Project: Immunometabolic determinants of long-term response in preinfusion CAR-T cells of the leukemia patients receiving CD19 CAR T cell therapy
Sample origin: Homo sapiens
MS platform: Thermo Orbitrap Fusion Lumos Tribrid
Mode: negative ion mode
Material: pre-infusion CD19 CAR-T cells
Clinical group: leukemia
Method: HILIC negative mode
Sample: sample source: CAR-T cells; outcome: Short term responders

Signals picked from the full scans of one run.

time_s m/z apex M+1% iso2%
62 111.0452 5.8e4 - -
62 257.1033 5.8e4 - -
62 329.1609 5.6e4 - -
62 213.0772 5.5e4 - -
62 393.2415 5.5e4 - -
62 97.0407 5.1e4 - -
62 447.1345 5.0e4 - -
62 285.1342 4.8e4 - -
62 255.0877 4.6e4 - -
62 157.8721 4.5e4 - -
62 223.1343 4.3e4 - -
62 287.1136 4.1e4 - -
62 197.0819 4.0e4 - -
62 183.0658 3.9e4 - -
62 150.0018 3.9e4 - -
62 169.0509 3.8e4 - -
62 199.0247 3.5e4 - -
62 747.5199 3.3e5 64 19
62 143.0714 2.8e5 - -
62 736.5148 1.8e5 - -
62 764.5455 1.7e5 57 -
62 722.5149 1.7e5 39 -
62 265.0748 1.6e5 - -
62 267.0905 1.4e5 - -
62 742.5406 1.4e5 59 -
62 746.5135 1.3e5 - -
62 714.5098 1.3e5 - -
62 716.5247 1.2e5 55 -
62 312.8229 9.4e4 - -
62 740.5247 9.4e4 56 -
62 763.5342 6.6e4 - -
62 202.1212 6.2e4 - -
62 215.1290 6.1e4 - -
62 688.4939 4.8e4 - -
62 203.9727 4.4e4 - -
63 101.9338 2.2e5 - -
63 221.1308 5.9e4 - -
63 171.0776 5.2e4 - -
63 143.0462 4.6e4 - -
63 167.0711 3.4e4 - -
